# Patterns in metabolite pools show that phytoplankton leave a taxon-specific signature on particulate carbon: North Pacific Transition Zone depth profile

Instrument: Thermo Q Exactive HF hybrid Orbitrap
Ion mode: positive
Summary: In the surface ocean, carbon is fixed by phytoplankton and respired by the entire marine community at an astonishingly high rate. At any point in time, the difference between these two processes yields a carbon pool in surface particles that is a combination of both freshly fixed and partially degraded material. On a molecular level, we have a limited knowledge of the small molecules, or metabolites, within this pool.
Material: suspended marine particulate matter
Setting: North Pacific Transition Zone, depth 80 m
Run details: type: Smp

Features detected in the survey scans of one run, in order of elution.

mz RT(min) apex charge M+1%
356.279 12.61 5.1e4 - -
626.910 12.61 4.1e4 - -
333.082 12.61 3.8e4 - -
169.097 12.61 3.5e4 - -
181.097 12.61 3.2e4 - -
185.096 12.61 3.1e4 - -
95.086 12.64 3.5e4 - -
288.290 12.64 3.2e4 - -
115.060 12.66 8.7e4 - -
233.980 12.66 5.0e4 - -
499.952 12.67 5.5e4 - -
190.050 12.67 3.3e4 - -
456.959 12.67 3.3e4 - -
91.055 12.69 7.5e4 - -
146.129 12.69 6.5e4 - -
120.091 12.69 4.6e4 - -
188.958 12.69 4.1e4 - -
587.248 12.70 5.6e4 - -
227.494 12.70 4.4e4 - -
122.060 12.70 3.6e4 - -
243.207 12.70 3.5e4 - -
150.051 12.70 3.5e4 - -
173.129 12.70 3.1e4 - -
134.045 12.72 1.2e5 - -
414.980 12.72 9.3e4 - -
142.086 12.72 6.1e4 - -
115.059 12.73 1.1e5 - -
169.046 12.73 6.6e4 - -
238.067 12.73 5.1e4 - -
137.056 12.73 3.1e4 - -
650.884 12.75 4.2e4 - -
587.750 12.75 3.9e4 - -
223.987 12.75 3.4e4 - -
384.221 12.76 4.2e4 - -
105.034 12.76 3.5e4 - -
108.081 12.76 3.1e4 - -
543.941 12.78 7.4e4 - -
145.001 12.78 5.1e4 - -
119.069 12.78 3.2e4 - -
84.012 12.79 1.4e5 - -
230.140 12.79 7.7e4 - -
95.047 12.79 6.7e4 - -
228.196 12.79 6.7e4 - -
115.060 12.79 6.5e4 - -
147.977 12.79 3.7e4 - -
74.531 12.79 3.6e4 - -
161.096 12.79 3.2e4 - -
170.092 12.81 2.5e5 - -
196.007 12.81 2.5e5 - -
296.046 12.81 2.3e5 - -
156.077 12.81 2.3e5 - -
132.077 12.81 2.2e5 - -
139.123 12.81 1.8e5 - -
60.045 12.81 1.8e5 - -
88.051 12.81 1.7e5 - -
156.991 12.81 1.6e5 - -
99.067 12.81 1.6e5 - -
157.097 12.81 1.5e5 - -
181.170 12.81 1.5e5 - -
155.082 12.81 1.5e5 - -
60.056 12.81 1.5e5 - -
153.077 12.81 1.5e5 - -
86.097 12.81 1.5e5 - -
127.062 12.81 1.5e5 - -
182.129 12.81 1.4e5 - -
159.113 12.81 1.4e5 - -
138.066 12.81 1.4e5 - -
100.040 12.81 1.4e5 - -
352.980 12.81 1.4e5 - -
147.113 12.81 1.4e5 - -
195.123 12.81 1.4e5 - -
130.086 12.81 1.4e5 - -
135.077 12.81 1.3e5 - -
148.060 12.81 1.3e5 - -
163.098 12.81 1.3e5 - -
127.050 12.81 1.3e5 - -
115.051 12.81 1.2e5 - -
155.118 12.81 1.2e5 - -
207.124 12.81 1.2e5 - -
179.093 12.81 1.1e5 - -
100.112 12.81 1.1e5 - -
169.097 12.81 1.1e5 - -
180.113 12.81 1.1e5 - -
210.160 12.81 1.0e5 - -
225.207 12.81 9.5e4 - -
72.045 12.81 9.3e4 - -
168.077 12.81 8.8e4 - -
120.102 12.81 8.6e4 - -
247.167 12.81 8.4e4 - -
153.102 12.81 8.1e4 - -
148.087 12.81 7.8e4 - -
148.097 12.81 7.6e4 - -
183.160 12.81 7.5e4 - -
135.048 12.81 7.2e4 - -
196.145 12.81 7.2e4 - -
288.974 12.81 7.1e4 - -
167.154 12.81 6.5e4 - -
172.133 12.81 6.3e4 - -
180.999 12.81 5.7e4 - -
162.103 12.81 5.5e4 - -
189.114 12.81 5.4e4 - -
170.118 12.81 5.3e4 - -
82.066 12.81 5.2e4 - -
137.071 12.81 4.9e4 - -
144.004 12.81 4.8e4 - -
153.066 12.81 4.7e4 - -
145.076 12.81 4.6e4 - -
733.853 12.82 3.4e4 - -
177.055 12.84 4.1e4 - -
272.010 12.84 3.5e4 - -
274.274 12.85 4.4e4 - -
142.048 12.85 4.4e4 - -
201.044 12.85 3.2e4 - -
150.112 12.85 3.1e4 - -
731.852 12.87 3.7e4 - -
158.027 12.87 3.6e4 - -
370.991 12.87 3.3e4 - -
227.498 12.88 4.6e4 - -
123.007 12.88 4.3e4 - -
627.911 12.88 3.2e4 - -
456.885 12.90 4.3e4 - -
107.049 12.91 3.4e4 - -
152.071 12.91 3.2e4 - -
115.060 12.93 8.6e4 - -
216.972 12.93 3.9e4 - -
219.899 12.93 3.5e4 - -
223.987 12.94 3.3e4 - -
270.011 12.96 1.7e5 - -
439.994 12.96 1.4e5 - -
178.083 12.98 7.3e4 - -
456.958 12.98 4.5e4 - -
545.939 12.98 4.4e4 - -
198.124 12.98 3.1e4 - -
165.064 12.99 2.5e5 - -
91.030 12.99 3.7e4 - -
190.050 13.01 3.3e4 - -
249.185 13.02 3.5e4 - -
150.103 13.05 2.5e5 - -
72.081 13.05 2.4e5 - -
140.118 13.05 2.4e5 - -
139.123 13.05 2.3e5 - -
103.051 13.05 2.3e5 - -
152.082 13.05 2.1e5 - -
132.077 13.05 2.0e5 - -
105.066 13.05 2.0e5 - -
296.046 13.05 1.9e5 - -
194.010 13.05 1.9e5 - -
85.040 13.05 1.9e5 - -
156.077 13.05 1.8e5 - -
139.087 13.05 1.7e5 - -
181.108 13.05 1.7e5 - -
83.015 13.05 1.7e5 - -
127.050 13.05 1.7e5 - -
60.056 13.05 1.6e5 - -
104.107 13.05 1.5e5 - -
138.055 13.05 1.5e5 - -
119.082 13.05 1.4e5 - -
127.061 13.05 1.4e5 - -
196.007 13.05 1.4e5 - -
155.082 13.05 1.3e5 - -
147.113 13.05 1.2e5 - -
86.097 13.05 1.1e5 - -
187.144 13.05 1.1e5 - -
157.097 13.05 1.1e5 - -
81.045 13.05 1.0e5 - -
112.076 13.05 9.8e4 - -
397.971 13.05 9.6e4 - -
149.082 13.05 9.0e4 - -
308.991 13.05 8.8e4 - -
228.069 13.05 8.7e4 - -
92.071 13.05 8.5e4 - -
353.981 13.05 8.2e4 - -
152.047 13.05 7.2e4 - -
210.087 13.05 6.7e4 - -
190.108 13.05 6.4e4 - -
108.057 13.05 6.0e4 - -
354.978 13.05 6.0e4 - -
114.055 13.05 5.9e4 - -
120.091 13.05 5.9e4 - -
134.071 13.05 5.7e4 - -
278.212 13.05 5.6e4 - -
96.056 13.05 5.3e4 - -
175.098 13.05 5.3e4 - -
153.139 13.05 5.0e4 - -
150.112 13.05 4.8e4 - -
191.093 13.05 4.6e4 - -
96.081 13.05 4.6e4 - -
183.160 13.05 4.3e4 - -
134.118 13.05 4.1e4 - -
227.497 13.07 4.6e4 - -
190.097 13.08 3.7e4 - -
190.050 13.10 3.8e4 - -
105.034 13.10 3.1e4 - -
500.949 13.11 6.3e4 - -
74.531 13.11 3.4e4 - -
142.010 13.11 3.1e4 - -
122.097 13.13 3.3e4 - -
289.000 13.13 3.2e4 - -
160.018 13.17 3.1e4 - -
180.070 13.19 5.0e4 - -
268.063 13.19 4.3e4 - -
332.025 13.19 3.4e4 - -
399.969 13.19 3.3e4 - -
115.059 13.20 9.9e4 - -
315.999 13.20 8.3e4 - -
311.051 13.20 6.7e4 - -
85.085 13.20 5.0e4 - -
269.059 13.20 3.7e4 - -
85.040 13.20 3.6e4 - -
137.056 13.20 3.4e4 - -
155.107 13.20 3.2e4 - -
267.061 13.22 1.0e5 - -
223.057 13.22 5.7e4 - -
186.055 13.22 5.4e4 - -
333.026 13.23 3.6e4 - -
167.050 13.25 5.0e4 - -
181.051 13.26 7.8e4 - -
111.039 13.26 4.0e4 - -
177.055 13.26 3.3e4 - -
192.138 13.26 3.3e4 - -
65.012 13.26 3.1e4 - -
249.185 13.28 3.8e4 - -
157.074 13.28 3.6e4 - -
161.096 13.29 3.6e4 - -
370.234 13.29 3.3e4 - -
105.954 13.31 9.3e4 - -
243.016 13.31 5.8e4 - -
396.037 13.31 4.4e4 - -
123.007 13.31 3.8e4 - -
167.007 13.32 5.6e4 - -
139.028 13.32 5.5e4 - -
140.025 13.32 5.5e4 - -
158.027 13.34 4.6e4 - -
150.066 13.34 3.5e4 - -
438.998 13.35 1.5e5 - -
96.058 13.35 3.5e4 - -
413.997 13.35 3.1e4 - -
288.974 13.37 3.5e4 - -
226.034 13.37 3.3e4 - -
115.060 13.38 9.2e4 - -
209.070 13.38 4.7e4 - -
228.123 13.38 3.7e4 - -
229.016 13.38 3.6e4 - -
209.026 13.38 3.5e4 - -
277.053 13.40 7.7e4 - -
144.052 13.41 5.5e4 - -
127.025 13.41 5.2e4 - -
280.999 13.41 5.0e4 - -
396.005 13.41 5.0e4 - -
271.974 13.41 3.9e4 - -
173.031 13.43 2.1e5 - -
183.098 13.43 1.7e5 - -
373.962 13.43 4.3e4 - -
135.102 13.43 3.8e4 - -
185.026 13.44 1.2e5 - -
626.910 13.44 5.4e4 - -
208.039 13.44 4.3e4 - -
710.880 13.44 4.1e4 - -
102.022 13.46 6.5e4 - -
216.086 13.46 4.8e4 - -
272.009 13.46 3.2e4 - -
733.852 13.47 4.1e4 - -
455.961 13.47 3.9e4 - -
456.959 13.47 3.9e4 - -
126.041 13.49 2.3e5 - -
711.881 13.49 3.5e4 - -
96.056 13.50 4.1e4 - -
91.030 13.50 3.3e4 - -
413.997 13.50 3.3e4 - -
197.995 13.50 3.1e4 - -
188.128 13.52 3.8e4 - -
167.050 13.52 3.8e4 - -
76.076 13.52 3.8e4 - -
72.045 13.52 3.6e4 - -
117.102 13.52 3.6e4 - -
270.279 13.52 3.4e4 - -
114.067 13.52 3.3e4 - -
143.067 13.55 1.3e5 - -
60.082 13.55 4.9e4 - -
316.995 13.55 3.9e4 - -
289.000 13.55 3.3e4 - -
440.996 13.61 6.0e4 - -
194.129 13.62 3.5e4 - -
194.887 13.62 3.3e4 - -
628.909 13.64 4.7e4 - -
157.097 13.64 4.6e4 - -
181.082 13.65 7.3e4 - -
410.970 13.65 3.1e4 - -
165.051 13.67 1.1e5 - -
501.914 13.67 7.8e4 - -
125.020 13.67 7.3e4 - -
139.028 13.67 4.2e4 - -
217.107 13.67 4.1e4 - -
456.959 13.67 3.9e4 - -
322.848 13.67 3.5e4 - -
137.056 13.67 3.5e4 - -
284.295 13.67 3.3e4 - -
130.134 13.67 3.2e4 - -
502.915 13.68 5.6e4 - -
153.091 13.68 3.3e4 - -
122.006 13.70 2.4e5 - -
228.019 13.70 5.1e4 - -
180.113 13.70 3.6e4 - -
175.098 13.70 3.5e4 - -
542.941 13.71 1.1e5 - -
398.968 13.71 8.9e4 - -
256.264 13.71 3.5e4 - -
817.822 13.71 3.3e4 - -
124.004 13.73 4.3e4 - -
74.531 13.73 4.2e4 - -
83.018 13.73 3.2e4 - -
150.066 13.73 3.2e4 - -
223.987 13.74 4.1e4 - -
160.012 13.74 3.8e4 - -
158.015 13.76 1.1e5 - -
63.058 13.76 5.4e4 - -
107.061 13.76 3.6e4 - -
155.107 13.76 3.2e4 - -
213.094 13.77 5.3e4 - -
201.044 13.77 3.8e4 - -
232.119 13.77 3.4e4 - -
414.990 13.79 5.0e4 - -
227.494 13.79 4.6e4 - -
267.976 13.79 4.5e4 - -
458.882 13.79 3.9e4 - -
165.008 13.80 8.4e4 - -
394.007 13.82 1.0e5 - -
396.037 13.82 3.2e4 - -
395.008 13.83 5.4e4 - -
163.526 13.83 5.2e4 - -
232.984 13.83 5.0e4 - -
119.069 13.83 3.3e4 - -
193.063 13.85 8.0e4 - -
164.611 13.85 4.9e4 - -
122.689 13.85 4.2e4 - -
178.098 13.85 3.3e4 - -
127.062 13.85 3.3e4 - -
104.107 13.86 1.2e5 - -
115.059 13.86 9.0e4 - -
540.211 13.86 7.5e4 - -
627.911 13.86 4.2e4 - -
150.112 13.86 3.6e4 - -
84.012 13.88 1.8e5 - -
454.960 13.88 6.6e4 - -
416.978 13.88 4.4e4 - -
123.007 13.88 3.7e4 - -
91.030 13.88 3.3e4 - -
312.910 13.89 6.7e4 - -
142.048 13.89 4.3e4 - -
192.889 13.89 4.2e4 - -
182.129 13.89 3.1e4 - -
163.033 13.91 1.0e5 - -
649.883 13.91 5.9e4 - -
239.985 13.91 4.2e4 - -
710.880 13.91 3.9e4 - -
237.987 13.92 9.4e4 - -
119.084 13.92 3.9e4 - -
326.925 13.92 3.7e4 - -
150.051 13.92 3.5e4 - -
140.004 13.94 2.2e5 - -
231.983 13.94 1.6e5 - -
125.082 13.95 2.1e5 - -
115.059 13.95 1.1e5 - -
227.495 13.95 4.5e4 - -
140.118 13.95 3.7e4 - -
139.050 13.95 3.4e4 - -
140.056 13.95 3.2e4 - -
166.082 13.97 9.6e4 - -
280.002 13.97 6.0e4 - -
180.054 13.97 5.9e4 - -
110.009 13.97 5.3e4 - -
118.035 13.97 5.3e4 - -
712.878 13.97 5.1e4 - -
183.994 13.97 4.2e4 - -
64.065 13.97 3.9e4 - -
223.052 13.97 3.7e4 - -
455.961 13.97 3.4e4 - -
733.852 13.97 3.1e4 - -
74.531 13.98 4.3e4 - -
288.290 13.98 3.3e4 - -
544.939 14.00 7.9e4 - -
167.061 14.00 7.2e4 - -
284.988 14.01 8.5e4 - -
106.038 14.01 5.7e4 - -
128.071 14.01 3.4e4 - -
271.008 14.03 2.0e5 - -
224.037 14.03 1.0e5 - -
158.027 14.03 5.5e4 - -
98.060 14.03 3.3e4 - -
140.067 14.04 1.4e5 - -
197.995 14.04 3.6e4 - -
96.056 14.06 3.9e4 - -
74.033 14.06 3.7e4 - -
817.822 14.06 3.3e4 - -
142.002 14.07 6.5e4 - -
187.999 14.07 3.4e4 - -
328.978 14.09 7.5e4 - -
370.991 14.09 4.8e4 - -
153.102 14.09 3.8e4 - -
120.091 14.09 3.5e4 - -
